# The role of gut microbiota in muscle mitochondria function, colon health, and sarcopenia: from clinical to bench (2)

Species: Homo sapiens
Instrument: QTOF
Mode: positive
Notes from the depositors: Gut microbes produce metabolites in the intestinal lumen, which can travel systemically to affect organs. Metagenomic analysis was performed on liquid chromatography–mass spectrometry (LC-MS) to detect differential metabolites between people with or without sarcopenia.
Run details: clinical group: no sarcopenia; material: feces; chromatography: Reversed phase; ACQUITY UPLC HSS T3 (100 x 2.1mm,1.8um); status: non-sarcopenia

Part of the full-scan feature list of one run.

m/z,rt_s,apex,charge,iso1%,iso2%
417.262,523,2.1e4,1,15,-
299.237,523,2.7e3,1,21,-
359.258,523,2.7e3,1,24,-
377.268,523,2.3e3,1,23,-
349.235,526,5.0e3,1,17,-
309.243,526,2.3e3,1,21,-
421.292,529,4.3e3,1,19,-
303.268,529,1.4e3,-,-,-
373.190,530,1.7e3,-,-,-
428.301,531,5.2e3,1,20,-
233.154,531,1.5e3,-,-,-
433.257,531,4.6e4,1,14,-
345.167,531,2.0e3,1,20,-
377.268,532,1.5e3,1,29,-
359.258,533,1.3e3,1,26,-
515.334,536,2.4e3,1,28,-
437.287,537,2.0e3,1,24,-
415.245,538,1.0e4,1,19,-
315.232,538,3.0e3,1,25,-
426.357,538,1.3e3,-,-,-
301.253,539,1.1e4,1,17,-
419.278,543,6.5e4,1,15,2
379.285,544,2.9e4,1,16,2
361.274,544,2.0e3,1,25,-
319.263,544,1.5e3,-,-,-
283.242,544,1.3e3,1,24,-
315.232,547,3.8e3,1,18,-
415.245,547,3.7e3,1,22,-
235.170,550,5.8e3,1,14,-
195.138,550,3.2e3,1,11,-
347.183,550,2.2e3,1,23,-
412.305,550,1.6e3,-,-,-
435.273,550,5.9e4,1,14,-
430.317,550,1.6e4,1,17,3
451.245,550,2.3e3,1,22,-
358.368,551,2.2e3,1,19,-
415.245,552,2.8e3,-,-,-
443.352,555,8.0e3,1,23,4
461.362,555,1.4e3,1,33,-
425.341,556,3.9e3,1,31,-
501.355,556,1.1e4,1,22,4
322.274,557,9.7e3,1,15,-
317.248,559,1.7e4,1,17,-
417.262,560,4.0e4,1,16,-
395.279,560,7.9e3,1,18,4
510.355,561,1.8e3,1,25,-
227.125,564,3.7e3,-,-,-
417.262,566,3.4e4,-,-,-
353.269,567,7.2e3,1,18,-
375.251,567,6.3e3,1,18,-
335.258,567,3.1e3,1,21,-
185.115,567,2.3e3,-,-,-
417.262,571,2.9e4,-,-,-
395.279,571,3.9e3,-,-,-
319.224,573,2.2e3,1,15,-
501.355,573,2.9e3,1,24,-
411.362,574,3.0e3,-,-,-
431.315,574,3.0e3,1,26,-
487.375,574,1.7e3,-,-,-
391.245,578,3.0e3,1,18,-
185.115,579,2.4e3,-,-,-
227.125,581,3.9e3,1,10,-
87.044,581,1.5e3,-,-,-
471.347,584,2.7e4,1,21,3
963.667,584,9.6e3,1,48,13
869.625,585,2.5e3,1,50,-
493.328,585,2.4e3,1,30,-
359.294,585,1.4e3,1,31,-
515.320,586,1.8e3,1,27,-
227.125,588,3.3e3,1,9,-
475.341,589,4.9e3,1,34,8
457.331,589,1.9e3,1,28,-
283.263,591,4.0e3,1,19,-
419.277,592,7.4e3,1,18,-
414.321,592,3.2e3,1,20,-
319.263,592,2.2e3,-,-,-
345.238,592,1.4e3,1,18,-
457.292,595,2.9e3,1,26,-
324.291,596,1.8e5,1,14,1
346.272,596,1.3e4,1,15,-
311.258,596,1.6e3,-,-,-
227.125,598,3.4e3,-,-,-
185.115,600,1.9e3,-,-,-
600.467,604,1.4e3,1,34,-
321.240,605,1.6e3,1,18,-
556.441,605,1.5e3,1,28,-
512.415,608,2.0e3,1,25,-
468.389,609,2.1e3,1,23,-
614.446,610,1.5e3,1,38,-
424.364,611,2.6e3,-,-,-
441.373,612,3.2e4,1,20,-
423.362,612,4.1e3,-,-,-
481.365,612,3.4e3,1,25,-
939.739,612,2.3e3,1,74,-
427.357,612,1.3e3,1,32,-
501.355,613,6.3e3,1,28,-
484.352,613,1.4e3,1,42,-
445.367,614,5.3e3,1,23,-
462.369,614,4.6e3,1,21,-
461.362,614,4.3e3,-,-,-
165.091,614,3.4e3,1,8,-
425.341,614,2.1e3,-,-,-
443.353,615,2.3e4,1,23,-
323.295,617,1.9e3,-,-,-
394.214,618,2.4e3,1,24,-
185.115,619,1.7e3,-,-,-
280.263,621,4.1e3,1,15,-
425.341,622,4.1e3,1,27,-
300.290,624,2.4e4,1,13,-
600.417,626,6.3e3,1,36,-
321.279,627,5.9e3,1,16,-
361.271,627,3.6e3,1,25,-
618.427,628,1.3e3,-,-,-
501.355,629,1.5e3,1,31,-
459.346,629,1.6e3,1,29,-
439.356,632,1.4e3,1,29,-
227.125,635,1.7e3,-,-,-
658.509,637,1.4e3,1,37,-
375.250,637,1.6e3,1,24,-
275.237,637,1.3e3,-,-,-
326.306,639,6.6e4,1,13,1
614.483,639,2.5e3,1,31,-
618.426,639,1.6e3,1,57,-
482.405,641,5.2e3,1,21,-
526.431,641,4.5e3,-,-,-
570.457,641,3.6e3,1,27,-
443.338,643,2.9e3,-,-,-
487.360,643,1.7e3,1,28,-
438.379,644,3.9e3,-,-,-
394.352,644,2.1e3,-,-,-
538.386,644,4.3e3,1,23,-
399.308,644,1.3e3,1,22,-
461.362,646,6.3e3,1,24,5
301.253,647,9.6e3,1,17,-
417.300,649,5.1e3,1,22,-
256.263,650,1.5e3,-,-,-
401.267,651,3.9e4,1,15,2
379.284,651,1.5e3,1,29,-
600.418,654,2.4e4,1,30,4
599.409,654,2.5e3,-,-,-
531.273,657,1.4e3,1,41,-
654.331,659,1.4e3,1,32,-
443.349,660,2.0e3,1,28,-
600.417,662,9.7e3,1,29,6
599.409,662,1.7e3,-,-,-
435.290,662,1.5e3,1,25,-
282.280,662,1.9e4,1,13,-
405.297,663,1.8e3,1,24,-
499.339,664,1.4e3,1,38,-
459.347,664,1.5e3,1,39,-
303.268,666,1.6e3,1,19,-
403.282,669,8.7e3,1,17,-
417.300,674,9.1e3,1,22,3
584.472,674,1.3e3,-,-,-
540.446,674,1.6e3,1,29,-
600.416,676,2.8e3,1,37,11
496.420,676,2.1e3,1,27,-
452.394,676,1.8e3,-,-,-
277.253,677,2.9e3,1,22,-
457.349,677,1.3e3,1,24,-
377.266,677,5.5e3,1,17,-
469.328,679,2.4e3,1,29,-
447.347,680,3.8e3,1,24,-
403.282,686,3.4e3,1,19,-
303.269,686,1.3e3,-,-,-
593.275,688,1.0e4,1,23,4
592.267,688,4.0e3,-,-,-
328.321,688,1.9e3,1,27,-
227.125,690,1.4e3,-,-,-
427.358,692,3.7e4,1,21,2
445.368,692,7.3e3,1,24,5
425.305,692,1.3e3,1,35,-
485.361,693,1.7e4,1,20,3
165.091,693,1.5e3,-,-,-
338.342,695,3.5e3,1,19,-
445.367,701,3.9e3,1,27,-
485.360,702,3.2e3,1,27,13
445.292,704,1.5e3,-,-,-
459.347,707,1.5e4,1,23,4
536.164,719,1.6e3,-,-,-
227.125,724,3.4e3,1,13,-
185.115,724,2.1e3,-,-,-
107.967,724,1.7e3,-,-,-
104.107,725,7.2e3,-,-,-
268.999,726,2.4e4,1,4,-
104.993,726,1.2e4,-,-,-
186.995,726,7.2e3,-,-,-
433.004,726,4.7e3,-,-,-
351.001,726,4.2e3,-,-,-
515.007,726,3.3e3,-,-,-
284.972,726,5.3e3,-,-,-
202.969,726,1.4e3,-,-,-
262.981,727,4.5e3,-,-,-
344.984,727,2.7e3,-,-,-
420.970,728,2.6e3,-,-,-
322.990,728,2.5e3,-,-,-
180.979,728,5.1e3,-,-,-
240.987,728,4.5e3,1,16,13
124.024,728,3.0e3,-,-,-
338.968,729,8.1e3,1,7,-
398.976,729,1.7e3,-,-,-
496.956,729,3.1e3,1,12,-
157.017,729,2.7e3,-,-,-
256.965,730,5.9e4,1,4,1
414.954,730,1.5e4,1,7,3
140.002,730,1.0e4,1,3,-
572.942,730,5.2e3,1,11,7
297.991,730,2.5e3,-,-,-
98.976,730,4.0e4,1,2,-
274.937,730,3.2e3,-,-,-
157.975,731,4.5e3,-,-,-
159.970,731,1.5e3,-,-,-
185.115,741,2.7e3,-,-,-
163.133,748,1.3e3,-,-,-
180.979,750,1.4e3,-,-,-
177.948,767,1.7e3,-,-,-
105.954,782,1.5e3,-,-,-
103.956,783,3.3e3,-,-,-
